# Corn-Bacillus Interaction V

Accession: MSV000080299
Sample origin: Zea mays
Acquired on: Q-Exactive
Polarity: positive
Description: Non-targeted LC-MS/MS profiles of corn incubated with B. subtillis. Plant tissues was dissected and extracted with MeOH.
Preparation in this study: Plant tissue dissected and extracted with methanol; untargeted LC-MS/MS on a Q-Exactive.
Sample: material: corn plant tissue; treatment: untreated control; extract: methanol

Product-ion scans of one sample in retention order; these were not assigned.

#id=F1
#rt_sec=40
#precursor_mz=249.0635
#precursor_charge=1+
84.961=12
133.019=24
151.030=17
159.034=5
177.044=62
192.913=9
195.057=14
203.059=28
204.936=11
221.070=100
226.926=15
226.958=14
232.929=28
233.010=9
END

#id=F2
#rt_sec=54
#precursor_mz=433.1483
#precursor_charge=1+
89.916=6
135.134=7
140.069=10
433.148=100
END

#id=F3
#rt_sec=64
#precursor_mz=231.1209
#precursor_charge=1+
84.960=15
86.097=2
102.971=2
151.077=2
158.928=7
164.983=9
166.983=2
174.130=4
176.939=9
194.952=2
204.933=9
208.959=5
222.944=7
231.120=100
END

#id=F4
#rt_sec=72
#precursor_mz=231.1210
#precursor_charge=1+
81.034=9
84.960=13
86.097=4
132.104=5
158.928=6
164.983=9
166.984=5
174.130=5
176.938=11
186.925=1
204.934=8
208.958=5
222.948=4
231.121=100
END

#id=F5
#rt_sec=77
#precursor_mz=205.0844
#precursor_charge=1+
84.961=16
105.936=5
116.055=13
128.952=15
139.984=18
141.978=35
146.963=7
147.045=37
147.081=23
150.033=5
163.941=32
166.050=100
181.951=20
205.087=22
END

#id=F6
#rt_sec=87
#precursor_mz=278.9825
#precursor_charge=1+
84.961=12
121.029=100
149.023=21
200.921=11
212.004=9
213.011=13
214.013=10
218.932=6
219.060=12
240.018=51
255.970=44
255.994=13
258.028=54
273.982=12
END

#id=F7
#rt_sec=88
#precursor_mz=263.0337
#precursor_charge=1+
84.961=4
121.030=12
195.000=8
213.007=100
214.014=6
217.002=2
223.094=14
230.037=5
231.018=41
232.052=4
239.996=3
240.018=24
242.041=14
258.028=27
END

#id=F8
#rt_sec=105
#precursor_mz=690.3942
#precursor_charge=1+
100.040=11
100.076=34
165.068=4
193.063=16
194.047=4
211.075=15
243.134=30
243.174=5
260.160=66
261.166=5
270.145=24
271.152=3
288.160=14
690.393=100
END

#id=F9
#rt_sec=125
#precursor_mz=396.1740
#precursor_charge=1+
103.939=1
107.087=2
140.070=7
173.096=2
232.931=2
243.141=2
255.101=2
271.100=2
283.095=3
291.057=2
352.155=2
396.173=100
END

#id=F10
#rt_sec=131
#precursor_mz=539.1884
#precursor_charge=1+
79.546=4
102.174=4
126.638=5
140.070=17
157.344=5
158.276=4
172.526=5
175.037=32
539.188=100
END

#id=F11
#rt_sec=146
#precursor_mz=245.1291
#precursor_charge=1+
98.060=21
115.040=5
120.081=100
121.086=8
123.082=3
124.087=35
133.102=5
154.074=16
172.114=5
201.130=4
211.137=8
217.134=12
219.140=5
229.052=3
END

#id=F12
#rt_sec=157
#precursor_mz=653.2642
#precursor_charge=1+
83.076=2
89.061=3
140.069=3
187.232=3
193.247=2
358.993=2
361.152=4
431.193=3
450.729=3
549.228=14
653.263=100
END

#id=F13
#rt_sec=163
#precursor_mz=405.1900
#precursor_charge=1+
80.056=10
89.060=34
133.086=18
157.109=23
167.072=5
179.072=5
184.119=55
185.124=5
200.114=100
201.118=8
204.069=20
374.170=36
375.181=10
389.203=10
END

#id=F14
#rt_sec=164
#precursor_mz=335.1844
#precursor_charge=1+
163.077=4
229.126=4
231.142=5
271.138=4
273.151=5
275.132=4
289.147=4
299.133=4
301.147=6
317.143=5
317.178=5
319.122=4
319.158=7
335.189=100
END

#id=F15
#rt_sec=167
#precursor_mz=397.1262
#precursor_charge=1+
87.045=4
89.060=52
97.066=2
101.061=5
107.086=1
115.075=12
133.086=100
151.077=1
191.131=14
249.172=2
305.197=6
333.170=1
363.242=2
397.131=12
END

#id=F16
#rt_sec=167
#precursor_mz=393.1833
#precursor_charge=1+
133.019=5
149.023=10
150.029=5
151.029=4
151.041=6
191.059=19
209.073=5
231.094=9
249.101=25
289.132=20
307.142=12
347.038=4
347.174=100
348.178=21
END

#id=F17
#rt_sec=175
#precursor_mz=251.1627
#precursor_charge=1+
104.107=25
107.086=20
119.086=15
121.101=14
133.101=14
145.101=17
147.117=15
175.112=15
189.128=17
205.123=15
207.141=15
233.154=18
235.133=23
251.166=100
END

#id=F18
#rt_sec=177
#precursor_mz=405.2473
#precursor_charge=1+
81.071=2
89.061=4
111.082=2
119.086=2
120.082=2
135.082=2
343.159=2
387.187=6
387.236=100
388.192=3
388.239=27
389.200=5
389.240=2
405.253=59
END

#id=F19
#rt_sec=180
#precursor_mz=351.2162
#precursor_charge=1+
93.071=4
95.086=5
119.086=3
123.081=4
175.114=4
230.144=7
271.173=3
289.148=5
315.164=5
317.143=4
333.173=5
333.211=6
335.153=5
351.221=100
END

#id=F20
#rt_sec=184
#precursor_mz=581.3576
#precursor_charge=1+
86.097=3
90.971=2
99.045=2
140.070=3
169.872=2
201.010=2
296.335=3
316.660=2
340.281=2
425.379=2
581.354=100
END

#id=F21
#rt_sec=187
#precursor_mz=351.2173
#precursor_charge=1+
95.086=8
107.087=7
109.066=6
109.102=7
119.087=6
147.118=5
161.098=6
230.144=11
315.165=7
317.145=8
333.175=7
333.210=9
335.155=8
351.221=100
END

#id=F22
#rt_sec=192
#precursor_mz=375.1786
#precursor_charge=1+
89.061=27
95.086=19
99.045=13
107.087=27
109.102=13
121.102=17
133.087=12
137.061=12
161.099=13
269.155=12
313.149=12
313.180=14
357.175=22
375.184=100
END

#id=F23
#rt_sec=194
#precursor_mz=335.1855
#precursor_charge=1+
85.066=13
95.087=13
107.087=15
133.103=14
135.082=16
159.119=11
187.114=13
203.108=11
273.152=18
291.164=14
301.148=13
317.179=21
319.158=15
335.188=100
END

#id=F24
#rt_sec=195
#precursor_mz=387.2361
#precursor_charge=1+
86.097=1
89.061=1
150.078=1
387.236=100
END

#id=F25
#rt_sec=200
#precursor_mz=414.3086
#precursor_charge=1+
86.097=6
87.045=2
95.086=3
97.065=25
115.076=100
116.080=6
119.087=2
121.102=2
123.082=4
133.102=3
173.120=6
231.163=7
373.205=2
397.209=2
END

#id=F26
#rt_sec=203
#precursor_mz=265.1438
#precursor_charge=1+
87.045=62
95.086=31
99.045=32
107.087=29
119.086=33
173.133=36
191.071=50
203.146=29
219.138=47
229.123=38
231.138=36
247.133=85
249.149=51
265.147=100
END

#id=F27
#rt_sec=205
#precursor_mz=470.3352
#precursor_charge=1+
86.097=4
87.045=5
89.060=100
90.064=3
95.086=3
97.065=4
103.040=7
107.050=5
109.102=2
115.075=12
140.068=17
147.102=35
205.144=9
447.355=7
END

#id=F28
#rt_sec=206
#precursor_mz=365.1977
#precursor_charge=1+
81.071=15
93.071=10
95.086=6
107.087=12
119.086=8
120.082=12
149.098=7
285.188=11
303.163=10
329.179=11
331.196=15
347.190=12
349.170=11
365.194=100
END

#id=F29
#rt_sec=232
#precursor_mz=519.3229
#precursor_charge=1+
81.071=2
107.086=5
109.102=3
119.087=4
121.102=4
133.102=3
159.119=3
175.150=2
185.135=2
447.236=3
447.293=82
448.296=22
503.328=4
519.316=100
END

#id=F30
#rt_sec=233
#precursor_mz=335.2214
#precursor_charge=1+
81.071=12
93.071=12
95.086=13
105.071=10
107.087=14
109.102=12
119.087=10
121.103=13
159.119=15
273.189=10
290.081=15
301.184=11
317.214=13
335.225=100
END

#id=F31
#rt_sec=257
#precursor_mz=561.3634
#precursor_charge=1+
561.361=100
END

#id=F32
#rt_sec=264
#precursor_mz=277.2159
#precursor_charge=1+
81.070=32
91.054=15
93.070=30
95.086=25
107.087=22
109.101=27
111.045=15
121.101=35
123.118=14
133.101=19
135.117=34
137.060=100
149.133=16
233.133=15
END

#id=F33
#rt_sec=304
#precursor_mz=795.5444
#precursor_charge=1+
795.544=100
END

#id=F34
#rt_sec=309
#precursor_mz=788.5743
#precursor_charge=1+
86.097=7
87.044=4
97.065=22
99.080=6
101.096=5
115.075=100
116.079=6
117.091=78
118.094=4
175.133=31
184.073=58
185.077=10
233.175=10
447.348=11
END

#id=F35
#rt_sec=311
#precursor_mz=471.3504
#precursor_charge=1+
81.070=79
95.086=100
107.086=52
109.101=74
121.101=70
123.117=43
135.117=61
149.133=43
189.164=43
201.164=72
205.159=55
343.285=61
399.310=41
471.352=66
END

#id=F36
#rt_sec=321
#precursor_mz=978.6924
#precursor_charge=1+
85.065=1
99.080=1
103.039=1
103.075=16
115.075=3
117.091=12
131.070=100
132.074=6
175.133=4
189.112=6
233.175=1
247.154=2
447.347=5
448.349=2
END

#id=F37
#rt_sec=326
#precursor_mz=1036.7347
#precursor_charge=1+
99.081=1
101.096=1
103.039=1
103.075=16
115.075=4
117.091=13
131.070=100
132.074=6
175.133=5
189.112=5
233.175=1
247.154=1
447.347=6
448.350=2
END

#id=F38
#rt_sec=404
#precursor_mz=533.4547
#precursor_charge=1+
81.070=1
253.181=1
533.454=100
END
